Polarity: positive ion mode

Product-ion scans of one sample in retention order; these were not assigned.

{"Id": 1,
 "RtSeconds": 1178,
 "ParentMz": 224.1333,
 "masses": [79.0509, 91.0517, 91.0579, 92.0561, 93.0700, 94.0414, 94.0725, 95.0565, 103.0537, 121.0659, 122.0673, 149.0233, 165.0559, 165.0752, 166.0562, 166.0680, 184.9794, 218.0115],
 "heights": [797, 1851, 1748, 1388, 2803, 797, 771, 771, 745, 4834, 1594, 771, 10000, 1414, 797, 797, 874, 745]}

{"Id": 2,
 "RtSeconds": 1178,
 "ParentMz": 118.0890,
 "masses": [74.0293, 101.1403, 102.0538, 104.9975, 111.1074, 114.0423, 118.0869],
 "heights": [255, 468, 1234, 1021, 341, 1277, 10000]}

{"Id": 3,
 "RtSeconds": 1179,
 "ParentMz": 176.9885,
 "masses": [88.9708, 91.0563, 106.9928, 108.9029, 108.9525, 115.0565, 119.9598, 124.9090, 125.0032, 130.0141, 132.9949, 135.0578, 137.0373, 137.0630, 146.9785, 148.9916, 152.9963, 158.0764],
 "heights": [1779, 2147, 1104, 1411, 1227, 2147, 1472, 920, 3557, 859, 1656, 798, 10000, 1350, 1350, 2025, 1841, 1963]}

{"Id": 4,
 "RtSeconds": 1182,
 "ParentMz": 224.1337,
 "masses": [80.0586, 81.0395, 91.0545, 93.0693, 103.0501, 106.9896, 118.0910, 120.9191, 121.0644, 122.0697, 132.9719, 165.0564, 166.0582, 203.8795, 206.0822, 207.1340, 209.0950, 214.9281],
 "heights": [1250, 1081, 2534, 10000, 2568, 845, 811, 878, 2603, 2466, 946, 7939, 845, 946, 878, 1115, 1081, 912]}

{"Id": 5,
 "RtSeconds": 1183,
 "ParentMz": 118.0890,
 "masses": [70.8633, 75.3297, 77.8266, 98.5157, 103.1687, 105.0386, 105.2989, 118.0863],
 "heights": [133, 155, 177, 710, 710, 1552, 244, 10000]}

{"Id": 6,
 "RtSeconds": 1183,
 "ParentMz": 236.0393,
 "masses": [125.0025, 132.9967, 136.9545, 143.0191, 148.9873, 150.9683, 152.9971, 159.0016, 165.0517, 171.0325, 172.0048, 175.0226, 176.9860, 177.9866, 193.0295, 194.9941, 195.0170, 215.0067],
 "heights": [4978, 1575, 2554, 2213, 2681, 1915, 5615, 1447, 1447, 1404, 1447, 2000, 10000, 2213, 5615, 4680, 3745, 1489]}

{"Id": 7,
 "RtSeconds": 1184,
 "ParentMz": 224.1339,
 "masses": [91.0551, 93.0705, 95.0834, 96.0516, 117.9596, 119.0503, 121.0620, 121.0693, 122.0682, 149.0233, 150.0473, 165.0551, 166.0582, 166.0680, 167.0539, 177.0525, 198.9609, 214.9640],
 "heights": [2351, 4316, 893, 1042, 774, 2173, 3452, 1608, 863, 952, 1012, 10000, 1666, 774, 1071, 774, 833, 893]}

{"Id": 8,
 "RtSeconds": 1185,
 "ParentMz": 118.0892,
 "masses": [105.0367, 114.0521, 116.0388, 116.0586, 118.0865],
 "heights": [2490, 562, 1004, 1044, 10000]}

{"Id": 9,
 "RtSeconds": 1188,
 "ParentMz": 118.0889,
 "masses": [88.9318, 118.0860],
 "heights": [724, 10000]}

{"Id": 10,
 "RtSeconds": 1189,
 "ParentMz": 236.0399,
 "masses": [89.0791, 90.9468, 106.9928, 117.9596, 125.0017, 132.9931, 135.9727, 136.9520, 153.9570, 163.9717, 175.0203, 176.0111, 176.9840, 193.0206, 193.0319, 194.9931, 197.1018, 199.9987],
 "heights": [1206, 2257, 1206, 1245, 7002, 1362, 2062, 2568, 2140, 1284, 2101, 1206, 7900, 2101, 2179, 10000, 1323, 1206]}

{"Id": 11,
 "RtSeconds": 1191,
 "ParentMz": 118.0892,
 "masses": [86.9964, 96.0321, 118.0870],
 "heights": [215, 1255, 10000]}

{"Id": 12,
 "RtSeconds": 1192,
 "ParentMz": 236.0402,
 "masses": [90.9496, 102.9488, 106.9936, 125.0041, 125.0117, 125.0190, 132.9955, 136.9510, 136.9577, 148.9942, 153.9483, 165.0379, 175.0215, 176.9828, 177.0029, 193.0301, 194.9893, 229.9487],
 "heights": [3313, 3313, 2908, 10000, 6743, 4011, 3489, 4883, 3547, 4070, 3257, 3081, 2849, 9067, 3604, 3547, 4651, 3081]}

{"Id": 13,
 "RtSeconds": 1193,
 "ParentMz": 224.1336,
 "masses": [90.0424, 91.0542, 93.0703, 94.0748, 97.0670, 118.0444, 119.0428, 121.0663, 121.0808, 121.9684, 134.9759, 136.9519, 150.0210, 152.9849, 165.0551, 174.9971, 198.9674, 222.1081],
 "heights": [734, 5508, 4924, 1361, 626, 583, 562, 1339, 734, 713, 778, 540, 605, 670, 10000, 670, 605, 734]}

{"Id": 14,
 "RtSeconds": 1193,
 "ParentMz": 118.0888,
 "masses": [76.9312, 105.0477, 105.1434, 113.9736, 118.0871],
 "heights": [473, 769, 237, 977, 10000]}

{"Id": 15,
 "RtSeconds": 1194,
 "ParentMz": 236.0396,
 "masses": [90.9541, 97.0069, 106.9872, 106.9937, 125.0010, 135.9706, 153.0011, 154.9661, 158.9715, 162.9716, 163.0133, 175.0237, 176.9809, 178.9744, 180.9804, 193.0262, 195.0526, 202.0160],
 "heights": [2773, 5288, 2451, 2644, 2710, 3936, 3162, 2064, 3032, 2194, 3547, 3484, 10000, 2129, 5356, 3032, 2194, 3872]}

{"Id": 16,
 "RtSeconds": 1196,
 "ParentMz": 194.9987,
 "masses": [79.0563, 93.0700, 107.0494, 107.0625, 108.0786, 113.9638, 115.0565, 135.0430, 137.0791, 138.0657, 155.9548, 166.0779, 172.0831],
 "heights": [1405, 1567, 2433, 1405, 865, 919, 1567, 10000, 1405, 2810, 1621, 1135, 757]}

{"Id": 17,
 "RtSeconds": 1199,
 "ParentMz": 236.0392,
 "masses": [104.9611, 117.9596, 120.9629, 125.0073, 132.9578, 132.9677, 136.9537, 148.9899, 171.0064, 175.0227, 176.9797, 176.9992, 177.9764, 193.0332, 195.0029, 205.0194, 208.9755, 211.9246],
 "heights": [3044, 2610, 2610, 10000, 2957, 4434, 6001, 4260, 2695, 6172, 5132, 4956, 3479, 3914, 6260, 3303, 2869, 2695]}

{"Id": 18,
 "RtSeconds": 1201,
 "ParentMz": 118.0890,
 "masses": [70.0268, 81.0643, 84.8637, 118.0866],
 "heights": [647, 1003, 421, 10000]}

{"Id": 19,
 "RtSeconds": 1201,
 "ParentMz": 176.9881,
 "masses": [92.0509, 103.1252, 111.0445, 117.9796, 118.9459, 125.0033, 132.9984, 137.0394, 137.9534, 146.1797, 146.9896, 149.0103, 171.9406, 175.0579],
 "heights": [1790, 926, 1605, 1790, 1296, 2715, 1605, 10000, 1420, 494, 1666, 2161, 1296, 741]}

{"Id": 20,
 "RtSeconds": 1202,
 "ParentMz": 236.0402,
 "masses": [106.9453, 106.9952, 108.9570, 125.0016, 125.9617, 133.9942, 134.9866, 135.9452, 158.9748, 161.9851, 162.9638, 176.9828, 177.9858, 178.9735, 193.0242, 194.9958, 197.0158, 199.9879],
 "heights": [1000, 2059, 1118, 3411, 1294, 1030, 1000, 1030, 2854, 1530, 1059, 10000, 2383, 1442, 4353, 2441, 1000, 1206]}

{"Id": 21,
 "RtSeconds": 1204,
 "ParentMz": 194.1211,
 "masses": [72.9375, 106.9896, 107.0577, 108.0293, 125.0054, 125.0168, 131.0057, 135.0464, 136.0451, 138.0721, 140.9506, 144.1454, 150.9920, 153.9559, 154.9566, 166.0108, 167.0539, 194.1189],
 "heights": [1147, 1639, 2377, 984, 7871, 1885, 1885, 10000, 2458, 2542, 2050, 574, 2050, 2050, 1803, 1639, 2131, 5166]}

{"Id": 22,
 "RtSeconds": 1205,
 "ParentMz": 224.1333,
 "masses": [77.0399, 90.0570, 91.0555, 93.0707, 94.0710, 102.0445, 104.0553, 107.0482, 109.9952, 114.9695, 119.0472, 121.0665, 165.0562, 166.0522, 179.1281, 204.9673, 222.0784, 224.1310],
 "heights": [990, 1126, 5698, 9009, 1092, 1262, 1160, 1024, 956, 956, 4165, 6313, 8701, 1946, 990, 1058, 990, 10000]}

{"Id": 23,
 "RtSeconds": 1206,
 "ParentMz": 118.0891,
 "masses": [74.9237, 80.9431, 105.0493, 106.9421, 116.1131],
 "heights": [1579, 7894, 10000, 6841, 6841]}

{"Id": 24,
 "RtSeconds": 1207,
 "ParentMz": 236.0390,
 "masses": [97.0074, 106.9887, 115.0105, 121.0639, 125.0028, 125.9634, 125.9892, 131.9747, 136.9734, 153.9569, 175.0182, 176.9855, 176.9992, 193.0293, 193.9862, 194.9964, 195.0183, 223.0125],
 "heights": [3882, 4670, 2434, 2040, 10000, 1974, 1908, 2106, 1842, 6313, 6118, 8687, 4736, 9209, 2302, 3157, 2368, 2172]}
